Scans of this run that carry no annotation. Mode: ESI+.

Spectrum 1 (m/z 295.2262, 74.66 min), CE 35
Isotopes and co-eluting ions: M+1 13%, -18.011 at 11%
```
135.903=33
192.033=24
193.216=40
194.136=45
278.208=999
```

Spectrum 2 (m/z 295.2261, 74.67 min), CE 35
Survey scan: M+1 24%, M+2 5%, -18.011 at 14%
```
156.889=22
193.125=33
259.190=51
277.211=999
```

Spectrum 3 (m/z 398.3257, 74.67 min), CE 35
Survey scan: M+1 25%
```
140.053=88
181.181=328
225.177=102
237.022=999
241.159=501
255.081=205
269.143=295
297.276=138
321.047=457
339.314=253
362.277=718
```

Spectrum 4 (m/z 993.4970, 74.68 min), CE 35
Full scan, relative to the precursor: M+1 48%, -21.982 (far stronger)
```
343.069=94
445.154=211
489.162=324
507.317=588
847.649=999
913.764=410
```

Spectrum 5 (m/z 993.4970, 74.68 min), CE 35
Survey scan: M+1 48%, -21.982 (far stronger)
```
299.198=88
331.084=333
391.448=71
415.207=441
415.969=42
428.383=33
445.193=474
446.313=68
489.167=174
507.262=999
508.156=94
685.710=29
686.692=25
847.655=55
848.690=372
```

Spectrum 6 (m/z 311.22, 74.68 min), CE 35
```
184.984=24
211.121=46
224.836=35
253.166=21
254.967=56
267.146=25
275.296=141
293.192=999
302.171=52
```

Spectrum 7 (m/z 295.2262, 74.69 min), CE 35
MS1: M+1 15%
```
151.070=25
156.844=27
241.215=30
259.255=64
277.274=999
```

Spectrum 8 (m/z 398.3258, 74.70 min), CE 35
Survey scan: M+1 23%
```
119.839=63
120.855=101
123.055=50
149.100=73
156.807=198
158.089=567
166.990=101
219.230=637
227.168=53
237.160=999
241.171=107
255.283=147
269.158=288
277.139=55
282.273=142
283.252=319
300.856=78
303.282=72
339.274=767
352.900=53
371.075=85
380.358=564
```

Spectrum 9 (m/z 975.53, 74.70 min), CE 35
```
379.304=212
587.107=999
644.390=326
773.474=712
839.934=504
877.820=948
915.558=709
```

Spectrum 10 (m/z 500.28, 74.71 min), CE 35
```
359.344=999
387.192=22
457.244=20
482.256=71
483.227=31
```

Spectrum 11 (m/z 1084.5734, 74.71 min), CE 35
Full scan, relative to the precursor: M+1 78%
```
312.227=322
450.220=244
620.371=345
626.316=548
784.759=252
858.023=999
```

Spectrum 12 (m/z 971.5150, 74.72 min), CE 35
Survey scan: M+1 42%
```
423.416=999
469.485=72
526.518=67
581.447=775
645.188=657
663.008=215
710.736=219
737.438=195
794.903=109
808.859=116
825.218=919
906.467=55
952.553=266
```

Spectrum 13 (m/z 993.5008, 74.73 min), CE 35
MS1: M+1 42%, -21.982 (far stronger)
```
331.208=172
391.214=26
392.316=31
415.219=398
416.298=90
427.179=57
428.064=55
445.200=211
446.322=90
458.499=33
463.357=31
489.241=136
490.256=26
507.156=999
508.224=151
639.693=28
686.383=82
767.170=44
837.768=49
847.495=331
848.563=219
874.472=75
```

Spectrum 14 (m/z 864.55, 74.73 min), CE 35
```
451.878=267
566.073=287
606.421=293
662.814=80
672.855=168
675.000=454
679.493=368
706.898=580
728.212=302
746.540=581
764.346=307
765.123=380
810.691=691
813.763=72
828.879=999
846.810=851
```

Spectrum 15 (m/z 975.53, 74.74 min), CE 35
```
503.421=107
592.510=469
722.288=437
722.948=226
877.430=999
```

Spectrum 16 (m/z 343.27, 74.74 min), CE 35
```
307.268=22
325.318=999
```

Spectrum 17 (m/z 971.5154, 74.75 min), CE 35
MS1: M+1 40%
```
273.354=601
394.890=867
825.533=999
```

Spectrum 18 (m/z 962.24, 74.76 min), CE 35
```
460.289=488
715.482=999
876.208=122
```

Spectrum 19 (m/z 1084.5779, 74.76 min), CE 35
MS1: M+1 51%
```
906.454=675
1066.507=999
```

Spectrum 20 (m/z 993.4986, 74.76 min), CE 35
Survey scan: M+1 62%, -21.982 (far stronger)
```
298.988=80
331.216=361
349.364=273
361.152=120
380.131=43
415.213=254
416.375=119
427.258=42
445.315=584
489.207=207
490.672=71
507.345=999
508.199=223
526.422=59
685.567=57
686.405=123
707.806=51
818.402=130
847.587=402
849.735=146
914.869=151
976.458=137
```

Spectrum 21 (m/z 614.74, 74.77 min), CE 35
```
308.154=65
351.227=103
419.453=100
446.861=125
483.560=319
494.925=214
506.396=78
513.550=82
515.427=75
533.328=136
546.504=50
550.298=202
560.232=86
560.958=119
562.970=53
565.419=110
569.121=62
570.183=94
573.894=56
579.085=87
596.410=999
597.432=136
```

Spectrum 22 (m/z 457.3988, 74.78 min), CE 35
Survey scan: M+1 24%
```
158.085=36
380.361=269
398.393=999
```

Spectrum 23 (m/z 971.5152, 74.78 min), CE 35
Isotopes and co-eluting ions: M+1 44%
```
469.216=627
581.373=999
599.253=326
633.280=353
645.018=544
825.157=886
952.507=268
```

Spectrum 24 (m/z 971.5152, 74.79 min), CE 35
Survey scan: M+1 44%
```
423.241=492
458.781=887
469.003=457
581.627=999
582.578=332
627.121=203
632.835=984
645.072=876
744.301=977
795.053=368
843.212=385
872.349=710
```

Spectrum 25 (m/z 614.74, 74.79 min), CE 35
```
215.943=534
252.884=370
307.180=758
335.187=188
345.256=398
362.923=67
380.670=220
388.476=112
441.439=385
506.049=556
525.061=124
537.367=86
539.453=496
540.916=224
548.776=66
554.713=262
596.298=999
597.458=581
```

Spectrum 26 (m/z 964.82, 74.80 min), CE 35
```
310.155=336
406.397=999
426.372=525
587.367=454
671.500=682
832.501=196
866.164=478
907.266=966
910.411=771
923.963=417
928.367=785
```

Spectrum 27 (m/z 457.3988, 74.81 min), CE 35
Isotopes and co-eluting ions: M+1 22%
```
157.938=39
334.391=21
380.397=283
398.390=999
```

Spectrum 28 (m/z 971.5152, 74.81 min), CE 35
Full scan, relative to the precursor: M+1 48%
```
334.789=61
399.262=132
423.454=502
451.350=108
581.395=723
599.303=56
644.952=126
662.422=574
808.240=149
825.158=999
826.382=386
```

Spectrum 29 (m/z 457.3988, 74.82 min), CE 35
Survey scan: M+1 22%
```
158.099=41
380.314=264
381.430=136
398.361=999
399.349=483
```

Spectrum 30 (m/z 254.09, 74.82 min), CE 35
```
66.881=70
141.101=237
150.937=999
151.926=265
161.189=121
162.168=114
197.202=298
218.276=60
226.192=49
233.076=82
236.234=591
238.216=496
238.894=61
```

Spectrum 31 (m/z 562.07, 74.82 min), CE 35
```
151.895=468
272.897=257
366.379=999
399.222=996
464.155=590
501.532=221
504.512=162
507.650=480
515.562=854
516.214=381
543.655=610
```

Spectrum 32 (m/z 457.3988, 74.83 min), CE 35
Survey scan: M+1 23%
```
158.052=44
380.370=291
398.395=999
```

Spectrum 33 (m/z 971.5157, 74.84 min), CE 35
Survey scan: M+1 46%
```
446.762=158
467.062=113
648.272=218
664.384=176
792.306=329
820.751=566
825.539=999
826.230=91
```

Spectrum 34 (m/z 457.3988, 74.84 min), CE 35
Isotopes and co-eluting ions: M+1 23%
```
158.010=43
300.278=26
334.304=22
380.313=255
398.382=999
399.359=544
```

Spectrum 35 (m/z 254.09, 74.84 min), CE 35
```
104.877=41
107.106=44
120.065=55
128.952=151
137.045=55
150.995=999
152.056=363
168.127=96
196.018=56
211.267=69
217.270=54
218.142=48
219.125=47
225.165=120
226.266=75
235.205=226
236.242=129
238.175=268
```

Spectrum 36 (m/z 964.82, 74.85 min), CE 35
```
335.777=243
365.794=282
432.116=167
445.249=646
507.243=250
713.120=999
753.499=215
854.238=522
929.133=661
```

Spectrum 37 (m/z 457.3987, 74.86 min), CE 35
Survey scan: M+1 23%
```
158.074=68
380.372=246
381.463=118
398.393=999
399.460=472
439.470=25
```

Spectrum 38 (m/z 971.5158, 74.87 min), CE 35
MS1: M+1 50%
```
453.224=216
462.733=349
515.548=947
632.600=540
763.098=999
810.621=138
826.091=696
871.953=353
901.017=694
```

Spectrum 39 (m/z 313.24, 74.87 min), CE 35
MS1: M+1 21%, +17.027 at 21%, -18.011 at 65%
```
225.160=29
239.062=20
241.046=21
277.154=279
295.134=999
```

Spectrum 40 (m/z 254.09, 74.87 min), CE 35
```
150.967=999
151.948=233
197.141=56
218.071=40
225.039=285
225.976=53
235.177=81
236.226=88
238.037=257
239.163=100
251.080=47
```

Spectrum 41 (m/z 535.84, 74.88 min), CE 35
```
226.929=169
241.225=237
286.014=249
286.933=459
316.190=121
351.052=230
353.341=186
404.338=472
417.054=328
422.279=183
423.365=379
424.295=119
455.268=372
485.690=259
490.221=167
493.373=125
499.959=159
504.128=428
508.880=239
514.709=106
517.209=999
518.596=874
```

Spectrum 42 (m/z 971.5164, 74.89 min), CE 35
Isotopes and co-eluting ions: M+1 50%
```
258.283=431
647.404=149
826.419=999
889.817=168
```

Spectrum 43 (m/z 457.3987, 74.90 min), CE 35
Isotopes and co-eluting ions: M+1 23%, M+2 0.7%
```
157.888=22
380.437=46
381.354=275
382.433=35
399.367=999
400.480=208
```

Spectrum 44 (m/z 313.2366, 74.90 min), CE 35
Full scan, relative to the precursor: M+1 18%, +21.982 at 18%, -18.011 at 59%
```
240.899=27
242.939=52
277.303=203
295.159=999
```

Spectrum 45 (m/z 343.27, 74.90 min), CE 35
```
325.226=999
```

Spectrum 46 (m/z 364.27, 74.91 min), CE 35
```
107.052=47
109.081=97
114.975=34
126.859=56
182.200=132
185.074=38
221.075=96
229.087=51
240.839=88
250.217=54
278.205=139
280.231=67
293.168=58
305.289=999
308.967=207
311.331=60
323.180=49
328.904=247
333.083=186
335.082=201
346.317=721
347.303=269
```

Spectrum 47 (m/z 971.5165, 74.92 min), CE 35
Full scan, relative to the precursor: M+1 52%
```
581.188=921
600.977=999
786.434=282
826.336=417
841.766=157
872.119=408
954.769=865
```

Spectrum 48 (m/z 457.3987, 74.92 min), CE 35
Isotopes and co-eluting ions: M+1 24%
```
158.055=24
380.438=42
381.399=313
382.466=49
398.409=160
399.401=999
400.476=192
```

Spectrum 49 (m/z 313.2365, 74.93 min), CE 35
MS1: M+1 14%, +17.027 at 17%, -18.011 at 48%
```
239.110=23
241.080=27
258.983=29
277.300=215
295.245=999
```

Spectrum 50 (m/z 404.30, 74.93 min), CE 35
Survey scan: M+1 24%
```
153.062=69
173.072=87
219.084=48
229.274=24
269.167=113
273.309=48
307.086=35
313.008=193
337.219=138
342.263=49
350.422=183
355.325=999
359.018=92
365.705=25
369.271=36
373.165=119
386.265=681
386.964=198
395.419=419
```

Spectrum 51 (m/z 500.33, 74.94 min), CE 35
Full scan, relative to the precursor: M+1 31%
```
274.777=390
359.326=999
398.373=838
423.070=408
437.194=183
439.351=379
441.240=298
450.447=384
451.145=329
454.343=246
482.071=549
483.206=493
```

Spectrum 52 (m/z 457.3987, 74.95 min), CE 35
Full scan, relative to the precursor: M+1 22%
```
158.029=33
381.393=241
398.426=158
399.386=999
400.479=213
440.493=29
```

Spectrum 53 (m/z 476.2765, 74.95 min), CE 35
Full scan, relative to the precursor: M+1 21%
```
335.314=999
458.232=93
```

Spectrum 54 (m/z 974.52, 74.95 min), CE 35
```
341.337=66
444.209=147
743.800=999
888.097=206
```

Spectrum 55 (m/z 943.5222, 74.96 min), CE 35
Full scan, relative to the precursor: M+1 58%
```
253.947=186
507.441=999
744.525=596
817.441=242
864.682=206
871.787=355
903.112=554
```

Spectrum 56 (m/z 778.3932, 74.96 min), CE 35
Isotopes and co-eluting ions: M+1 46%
```
531.962=836
532.566=948
562.105=203
742.156=820
760.440=999
```

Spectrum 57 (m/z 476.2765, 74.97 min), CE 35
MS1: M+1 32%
```
243.193=92
335.369=999
384.759=42
391.293=46
402.669=24
447.085=35
458.057=80
459.653=37
```

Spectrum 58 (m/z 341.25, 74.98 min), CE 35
```
147.026=21
187.100=21
203.009=26
211.094=49
228.232=24
247.219=98
283.276=56
308.890=39
323.304=999
```

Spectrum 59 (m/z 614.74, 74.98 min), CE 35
```
253.145=374
270.322=470
282.103=175
326.135=279
355.285=271
356.128=221
384.938=615
390.688=92
396.180=223
413.493=298
437.407=218
480.382=170
487.384=264
498.894=334
522.788=124
542.357=207
554.590=475
568.641=321
582.405=142
596.293=999
```

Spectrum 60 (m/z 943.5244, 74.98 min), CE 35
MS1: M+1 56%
```
588.228=623
792.283=999
```

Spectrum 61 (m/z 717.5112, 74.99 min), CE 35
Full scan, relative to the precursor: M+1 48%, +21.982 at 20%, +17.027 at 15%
```
461.115=999
642.883=561
```

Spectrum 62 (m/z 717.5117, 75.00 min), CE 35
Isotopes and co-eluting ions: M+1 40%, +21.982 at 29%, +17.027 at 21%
```
289.216=354
343.208=326
367.153=348
373.306=579
409.700=123
436.467=263
449.303=999
462.045=354
471.485=501
520.120=387
549.218=221
568.273=162
629.303=312
641.915=165
657.466=228
660.733=280
663.424=85
671.235=855
687.753=159
696.347=435
699.459=837
700.385=214
```

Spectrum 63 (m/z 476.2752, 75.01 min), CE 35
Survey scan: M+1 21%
```
243.181=52
335.309=999
458.178=115
```

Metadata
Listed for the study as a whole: food metagenome, blank sample
Instrument: LTQ-FT (Thermo Fisher Scientific)
Sample: food: Pork hum; organism: food metagenome
Dataset: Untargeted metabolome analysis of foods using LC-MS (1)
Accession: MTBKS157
